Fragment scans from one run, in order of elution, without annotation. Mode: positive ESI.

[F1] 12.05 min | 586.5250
82.066 (4), 252.268 (6), 264.269 (100), 282.279 (16), 550.511 (5), 568.526 (11)

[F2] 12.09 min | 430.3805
90.977 (100), 158.964 (73), 165.091 (12), 179.107 (5), 205.123 (39), 226.952 (66), 430.381 (62)

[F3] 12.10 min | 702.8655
90.977 (37), 158.964 (49), 226.952 (100), 294.940 (6), 362.927 (20), 430.914 (5)

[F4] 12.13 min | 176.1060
82.053 (5), 94.053 (12), 134.072 (41), 135.079 (100), 176.106 (43)

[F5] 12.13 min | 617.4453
77.970 (9), 103.985 (5), 116.993 (9), 131.008 (5), 267.133 (44), 282.279 (4), 324.204 (44), 554.515 (7), 576.497 (9), 617.448 (100)

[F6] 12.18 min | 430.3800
136.088 (6), 164.083 (45), 165.091 (100), 166.094 (7), 205.122 (14), 430.380 (93)

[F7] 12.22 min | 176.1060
82.053 (6), 93.045 (4), 94.053 (15), 108.069 (5), 134.072 (46), 135.079 (100), 176.106 (40)

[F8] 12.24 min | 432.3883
136.088 (3), 164.083 (20), 165.091 (67), 166.095 (57), 167.097 (20), 205.123 (4), 206.126 (7), 207.129 (4), 432.388 (100)

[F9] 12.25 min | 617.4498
77.970 (11), 103.985 (6), 116.993 (10), 131.008 (6), 174.063 (3), 187.071 (3), 253.118 (4), 267.134 (43), 324.204 (48), 617.450 (100)

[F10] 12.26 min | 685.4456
77.970 (6), 103.985 (4), 116.993 (5), 253.118 (4), 267.133 (31), 324.204 (40), 617.452 (100)

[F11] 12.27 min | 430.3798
136.089 (5), 164.083 (46), 165.091 (100), 166.095 (8), 205.123 (14), 430.381 (99)

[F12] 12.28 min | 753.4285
77.970 (6), 116.993 (5), 131.008 (5), 267.133 (23), 324.204 (39), 617.453 (100)

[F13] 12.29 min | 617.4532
77.970 (12), 103.985 (8), 116.993 (10), 131.008 (6), 227.103 (2), 253.118 (4), 267.133 (44), 281.150 (3), 324.204 (48), 617.450 (100)

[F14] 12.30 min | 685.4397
77.970 (9), 116.993 (6), 131.009 (5), 267.134 (30), 324.204 (32), 617.452 (100)

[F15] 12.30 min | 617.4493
77.970 (10), 103.985 (6), 116.993 (11), 131.009 (6), 145.024 (2), 253.118 (4), 267.133 (42), 281.149 (3), 324.204 (42), 617.451 (100)

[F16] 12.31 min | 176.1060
82.053 (6), 94.053 (15), 108.069 (4), 134.072 (44), 135.079 (100), 176.106 (42)

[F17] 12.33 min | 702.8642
90.977 (40), 158.964 (52), 226.952 (100), 294.939 (6), 362.927 (19), 430.914 (5)

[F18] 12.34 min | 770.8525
90.977 (37), 158.964 (54), 226.952 (100), 294.940 (6), 362.927 (23), 430.914 (11), 634.451 (5)

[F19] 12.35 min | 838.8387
90.977 (30), 158.964 (41), 226.952 (100), 294.939 (6), 362.927 (22), 430.914 (18), 634.443 (4)

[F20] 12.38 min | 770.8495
90.977 (34), 158.964 (49), 226.952 (100), 294.939 (4), 362.927 (19), 430.914 (9), 634.445 (5)

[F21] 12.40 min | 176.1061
82.053 (6), 93.045 (4), 94.053 (15), 108.069 (5), 134.072 (46), 135.079 (100), 176.106 (40)

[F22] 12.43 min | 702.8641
90.977 (41), 158.964 (52), 226.952 (100), 294.939 (6), 362.927 (20), 430.914 (5)

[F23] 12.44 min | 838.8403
90.977 (30), 158.964 (46), 226.952 (100), 294.939 (6), 362.927 (26), 430.914 (18)

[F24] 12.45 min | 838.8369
90.977 (31), 158.964 (43), 226.952 (100), 294.939 (5), 362.927 (26), 430.915 (21), 634.441 (5)

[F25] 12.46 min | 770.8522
90.977 (33), 158.964 (47), 226.952 (100), 294.939 (5), 362.927 (24), 430.915 (12), 634.447 (6)

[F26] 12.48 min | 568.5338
252.269 (19), 264.269 (100), 282.280 (10), 532.510 (7), 550.521 (10)

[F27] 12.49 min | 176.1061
82.053 (6), 94.053 (14), 108.069 (4), 134.072 (42), 135.079 (100), 176.106 (41)

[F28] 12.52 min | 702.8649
90.977 (38), 158.964 (50), 226.952 (100), 294.940 (6), 362.927 (22), 430.916 (5), 634.445 (5)

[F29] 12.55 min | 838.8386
90.977 (25), 158.964 (43), 226.952 (100), 294.939 (5), 362.927 (24), 430.914 (16), 634.441 (5)

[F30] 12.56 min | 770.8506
90.977 (37), 158.964 (45), 226.952 (100), 294.940 (6), 362.927 (20), 430.913 (10), 634.449 (5)

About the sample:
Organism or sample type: Mus musculus
Acquired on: Q Exactive
Preparation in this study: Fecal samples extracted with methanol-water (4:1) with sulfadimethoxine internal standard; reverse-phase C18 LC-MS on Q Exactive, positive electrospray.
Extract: methanol-water (4:1)
Time: day 96
Treatment: normal chow diet (control)
Method: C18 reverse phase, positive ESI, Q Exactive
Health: healthy
Material: feces
Study: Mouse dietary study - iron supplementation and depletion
